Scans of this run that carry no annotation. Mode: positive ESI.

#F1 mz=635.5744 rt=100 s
strong (>30%): 633.144 331.100 622.035
medium (5-30%): 303.050 377.019 325.031 324.024 219.016 395.029 332.099 340.995 631.098 487.085 623.032
weak (<5%): 237.028 201.007 185.042 359.020

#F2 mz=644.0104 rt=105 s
strong (>30%): 602.026 644.009
medium (5-30%): 603.029 637.967 582.010 456.000 518.005 228.978 542.013 526.522 639.969 622.021 330.978 339.220 538.016 540.005 562.003

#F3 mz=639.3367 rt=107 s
strong (>30%): 602.022
medium (5-30%): 222.110 219.153 603.023 291.172 293.189 582.014 639.341 562.010 518.013 621.340 602.087 539.993 339.225 310.996 150.097 457.990 456.003

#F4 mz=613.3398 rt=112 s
strong (>30%): 613.341 303.056
medium (5-30%): 304.055 85.029
weak (<5%): 337.201

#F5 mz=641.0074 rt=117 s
strong (>30%): 602.022
medium (5-30%): 582.011 638.010 518.008 540.004 603.014 373.963 562.011 455.984 538.006 435.975 398.980 583.021 360.029 617.974 619.968 267.098 77.981

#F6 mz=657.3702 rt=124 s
strong (>30%): 657.364
medium (5-30%): 639.965 486.138

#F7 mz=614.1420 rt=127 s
strong (>30%): 287.053 331.098
medium (5-30%): 361.025 309.036 308.031 487.052 288.059 379.036 185.041 219.017 201.005 237.026 403.030 471.094 203.019 362.026 325.004 185.014

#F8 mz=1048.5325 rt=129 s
strong (>30%): 1030.526 1031.538
medium (5-30%): 1032.522 394.312 1048.528 1030.397 512.202

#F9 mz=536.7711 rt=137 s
strong (>30%): 527.764 528.265
medium (5-30%): 528.767 414.335 112.076 529.269
weak (<5%): 415.341 145.050

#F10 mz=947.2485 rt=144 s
strong (>30%): 303.050 207.064 507.091 639.135
medium (5-30%): 621.121 603.116 479.096 321.098 508.096 97.029 604.114 275.092 640.144 167.033 622.128 304.050 585.098 208.068

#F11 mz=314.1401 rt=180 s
strong (>30%): 145.029 177.055 121.063 149.060
medium (5-30%): 107.052 161.059 117.035 146.031 103.057 178.055 91.056 237.029 149.031 233.099 123.042 149.094 118.038 93.072

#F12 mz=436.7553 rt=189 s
strong (>30%): 416.352
medium (5-30%): 417.355 255.211 273.221 161.133 398.341
weak (<5%): 418.359 97.029

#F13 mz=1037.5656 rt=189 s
strong (>30%): 1034.553 1035.556
medium (5-30%): 1037.561 416.352
weak (<5%): 578.405

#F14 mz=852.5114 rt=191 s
strong (>30%): 852.509
medium (5-30%): 850.493

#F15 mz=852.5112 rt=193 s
strong (>30%): 852.509
weak (<5%): 850.494

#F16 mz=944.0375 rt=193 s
strong (>30%): 852.511 853.512
medium (5-30%): 854.522 331.092 578.409 852.360
weak (<5%): 851.507 167.072 853.415 417.356 416.362 435.256 273.224 196.092 399.355 174.101 387.148 325.167

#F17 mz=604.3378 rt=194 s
strong (>30%): 604.334
medium (5-30%): 177.109 546.383 339.216 133.085 601.828 221.135 405.265 517.352 255.212 414.337 337.203
weak (<5%): 567.308 602.328 547.386 314.137 551.302 214.125

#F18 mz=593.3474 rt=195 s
strong (>30%): 468.250 345.183 470.265 133.084 469.248
medium (5-30%): 346.181 177.109 344.171 89.061 471.275 221.136 578.408 175.093 416.352 339.222 166.089 309.173 281.138

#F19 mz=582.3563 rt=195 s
strong (>30%): 579.407 580.411
medium (5-30%): 561.397 256.215 255.210 578.408 161.134 562.396
weak (<5%): 257.217

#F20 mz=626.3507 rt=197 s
strong (>30%): 623.032 624.035
medium (5-30%): 626.350 541.011 478.991
weak (<5%): 559.020 622.025 475.996

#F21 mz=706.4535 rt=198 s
strong (>30%): 706.450
medium (5-30%): 704.433
weak (<5%): 644.016 399.111 551.237 622.026 416.352 550.223 391.178 560.428 602.040 400.112 337.212 645.029 115.044 133.084 133.050 398.344

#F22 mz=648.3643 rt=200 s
strong (>30%): 648.359
medium (5-30%): 133.085 221.138 177.111 89.061 188.107 645.357 331.174
weak (<5%): 144.076 645.853 255.212 622.031 158.997 265.148 271.087 147.046 313.008 339.220

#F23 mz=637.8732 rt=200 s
strong (>30%): 133.085 351.084 177.111 221.137
medium (5-30%): 576.388 602.019 352.084 309.194 323.096 177.053 255.208 295.111 525.288 144.080 435.268 595.332 299.088 161.138

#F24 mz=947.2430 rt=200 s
strong (>30%): 639.137 301.035 640.135 207.064
medium (5-30%): 621.129 485.071 479.098 641.138 327.052 303.084 622.121 313.038 353.026 273.036 507.089 302.035 603.115 167.072

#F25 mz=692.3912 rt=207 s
strong (>30%): 692.389
medium (5-30%): 177.112 133.085
weak (<5%): 144.078 689.375 89.058 602.019 221.138 690.384 689.876 622.029 166.091 540.010 283.176 131.066 188.103 287.148 582.029

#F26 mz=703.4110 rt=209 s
strong (>30%): 133.087 177.112
medium (5-30%): 221.139 89.060 178.118 203.126 175.100 265.165 144.078 134.089 166.091 309.192 644.014 283.178 567.303 222.143 701.387 481.256

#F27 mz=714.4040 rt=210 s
strong (>30%): 714.400
medium (5-30%): 133.087 177.111 221.135 251.093 178.117 283.177
weak (<5%): 166.092 567.291 89.059 222.137 712.392 711.901 147.050 210.114 199.097 303.141 144.078

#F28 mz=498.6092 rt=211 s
strong (>30%): 498.606 133.085 177.111 496.935 251.080 277.101 496.601 233.071
medium (5-30%): 207.053 221.139 218.097 166.092 182.058 144.076 321.120 409.171 234.075 347.164

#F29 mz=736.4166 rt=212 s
strong (>30%): 736.413
medium (5-30%): 133.085 177.111 166.091 144.079 733.404
weak (<5%): 733.914 309.189 188.103 221.138 622.050 734.405 178.116 89.063 551.308 239.155 287.149 595.334

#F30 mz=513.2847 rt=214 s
strong (>30%): 513.282 511.277 511.611 177.111
medium (5-30%): 133.086 251.079 277.096 233.067 144.078 207.055 188.102 189.041 210.119 138.035 262.125 163.030 419.228 182.061

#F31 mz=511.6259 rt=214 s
strong (>30%): 177.112 133.087 277.097 221.138 251.079 188.103 207.052 144.078 233.068
medium (5-30%): 138.031 174.073 166.090 196.086 89.062 262.125 321.120 284.142 481.264

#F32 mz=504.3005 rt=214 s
strong (>30%): 133.085 177.113 89.061
medium (5-30%): 221.137 277.099 174.071 144.076 207.054 419.227 481.265 349.183 283.178 393.207 479.250 435.216 135.088 166.088 218.096

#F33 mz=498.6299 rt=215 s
strong (>30%): 133.086 177.113 89.061
medium (5-30%): 221.136 481.263 393.206 199.093 349.184 175.097 437.231 305.157 144.075 243.128 251.074 331.169 350.184 482.261 347.134

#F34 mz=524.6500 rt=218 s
strong (>30%): 133.086 177.111
medium (5-30%): 89.060 479.243 188.103 124.081 277.096 251.076 481.263 437.238 131.070 393.213 115.078 243.120 331.168 349.185 249.044 196.085

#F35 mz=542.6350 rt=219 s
strong (>30%): 542.632 540.625 540.962 177.112
medium (5-30%): 133.086 144.076 221.138 188.102 277.094 166.090 251.083 233.072 207.057 525.281 240.113 138.031 89.061
weak (<5%): 196.090

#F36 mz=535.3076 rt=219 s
strong (>30%): 133.086 177.113 89.061
medium (5-30%): 221.138 144.076 481.258 435.219 251.081 283.177 196.087 188.100 199.092 152.059 277.094 347.170 305.158 243.123 166.090

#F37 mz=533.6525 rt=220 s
strong (>30%): 177.112 133.088
medium (5-30%): 221.138 283.175 89.063 251.081 349.189 144.077 437.236 188.104 174.071 302.990 435.223 175.097 375.200 525.297 240.107 277.103

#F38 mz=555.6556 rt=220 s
strong (>30%): 133.085 177.112 144.076 166.091 188.104 221.137
medium (5-30%): 196.084 251.079 160.046 89.062 277.097 174.072 199.092 207.056 233.066 205.017 232.133 375.200

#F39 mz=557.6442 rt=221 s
strong (>30%): 557.643
medium (5-30%): 555.640 555.303 133.086 177.111 144.078 555.969 277.097 188.103 89.061 166.090 221.137 251.082 210.115
weak (<5%): 182.059 233.070 147.038 138.033

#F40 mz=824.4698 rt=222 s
strong (>30%): 824.473 133.087
medium (5-30%): 221.137 177.112 177.054 89.059 821.458 254.140 188.108 117.091 144.079 199.095 309.191 821.949 267.137 131.070 207.068 419.227

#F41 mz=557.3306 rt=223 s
strong (>30%): 133.086 177.112 89.059
medium (5-30%): 481.262 221.140 437.236 349.184 393.213 102.069 525.289 131.071 305.158 134.089 87.046 283.174 166.090 391.192 168.105

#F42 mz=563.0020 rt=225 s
strong (>30%): 133.087 177.112
medium (5-30%): 102.070 89.061 175.097 87.045 221.139 124.080 134.091 265.168 428.145
weak (<5%): 121.063 131.072 178.113 237.092 283.182 117.092 80.054

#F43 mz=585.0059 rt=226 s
strong (>30%): 133.085 177.111 221.137 558.014 166.090 144.078
medium (5-30%): 89.061 207.053 188.102 277.097 251.081 331.175 210.118 174.073 196.087 199.096 283.178 102.070

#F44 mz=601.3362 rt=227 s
strong (>30%): 601.334 133.085
medium (5-30%): 177.112 599.666 144.079 188.103 599.329 166.091 221.139 89.060 210.116 339.224 309.191 207.053 507.282 337.201 319.185
weak (<5%): 277.095

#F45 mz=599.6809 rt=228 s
strong (>30%): 177.113 133.086 188.103 144.075 166.090 221.136
medium (5-30%): 210.117 232.130 89.061 251.082 319.191 277.095 337.203 283.177 481.257 233.070 204.076

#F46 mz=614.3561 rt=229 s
strong (>30%): 177.111 133.087 221.138 188.100 144.079 166.090 89.061
medium (5-30%): 283.176 178.112 182.060 233.067 199.093 210.114 331.173 393.212 479.249 481.268 525.289

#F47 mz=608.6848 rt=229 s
strong (>30%): 177.112 133.085
medium (5-30%): 221.139 144.079 331.169 89.059 287.145 166.091 375.195 283.176 175.099 188.102 330.096 393.205 525.288 178.117 569.311 199.087

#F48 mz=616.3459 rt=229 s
strong (>30%): 616.344 133.086 177.113 614.342
medium (5-30%): 144.078 166.092 188.103 614.006 210.118 221.139 614.672 199.091 89.062 175.093 277.093 240.111 569.307 178.118

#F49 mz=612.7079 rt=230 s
strong (>30%): 133.086 177.113 221.139
medium (5-30%): 89.059 283.176 166.092 174.071 277.095 365.151 393.209 265.167 375.194 117.089 178.115 331.173 175.038 284.137 437.230

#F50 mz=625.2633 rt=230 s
strong (>30%): 622.029 623.032
medium (5-30%): 540.006 477.990 558.016
weak (<5%): 541.009 393.970 475.995 455.987

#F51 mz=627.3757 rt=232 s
strong (>30%): 624.033 133.085 177.112
medium (5-30%): 625.037 542.011 89.062 488.169 477.993 144.078 201.054 569.322 102.068 457.986 489.171 177.049 277.092 622.028 375.199

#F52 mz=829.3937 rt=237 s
strong (>30%): 250.155
medium (5-30%): 251.161 338.186 829.381 356.199 310.191 474.201 309.127
weak (<5%): 724.341 293.132 294.127 355.134 367.179 146.059 205.069 356.144 312.211 214.122

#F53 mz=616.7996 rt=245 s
strong (>30%): 180.101 540.011 477.974 337.207 121.066 177.054 311.106 218.197 246.913 213.165 475.992
medium (5-30%): 495.095 327.038 147.118 393.966 337.091 616.799 389.168

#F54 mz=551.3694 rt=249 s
strong (>30%): 426.275 301.192 300.183 427.276
medium (5-30%): 299.171 302.200 549.340 425.271
weak (<5%): 549.377 424.261 283.176 228.163 123.046

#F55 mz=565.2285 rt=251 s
strong (>30%): 291.065
medium (5-30%): 292.069 263.071 428.148 265.083 264.073 429.151 151.044 147.046
weak (<5%): 563.303 149.063 351.188 255.216 212.842 235.077 295.101 173.128 249.058

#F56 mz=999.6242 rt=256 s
strong (>30%): 437.304 201.162 235.134 187.149 391.301 435.289 455.317 481.297
medium (5-30%): 453.300 438.306 175.150 203.178 409.305 419.292 189.167 191.143 191.180 247.170

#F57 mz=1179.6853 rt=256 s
strong (>30%): 437.303 455.315 481.296 391.298 453.298 201.164 435.288 419.294 187.147 409.306
medium (5-30%): 438.308 456.317 451.288 471.317 499.307 247.169 454.302 203.178

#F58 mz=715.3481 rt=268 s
strong (>30%): 715.349
medium (5-30%): 323.089 153.054 622.031 355.112 181.046 553.297 641.302 646.284 347.097
weak (<5%): 431.169 85.067 696.236 177.016

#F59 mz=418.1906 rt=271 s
strong (>30%): 244.096 289.129 130.066
medium (5-30%): 245.098 290.130 119.048 131.067 416.345
weak (<5%): 398.335 246.096

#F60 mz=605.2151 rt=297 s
strong (>30%): 480.127
medium (5-30%): 481.130 315.051 255.210 161.131 273.222 321.209 339.217 406.091 482.141
weak (<5%): 317.164 438.115 126.087 256.217 111.046 250.171 479.130 588.181

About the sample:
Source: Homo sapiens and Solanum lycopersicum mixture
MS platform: maXis
Study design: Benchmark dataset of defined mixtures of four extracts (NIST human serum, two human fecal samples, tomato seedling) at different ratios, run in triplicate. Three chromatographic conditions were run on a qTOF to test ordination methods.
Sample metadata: serum percent: 0; material: mixture of human serum (NIST SRM 1950), human fecal extracts and tomato seedling extract; extract: 70/30 methanol/water, SPE Oasis HLB
Dataset: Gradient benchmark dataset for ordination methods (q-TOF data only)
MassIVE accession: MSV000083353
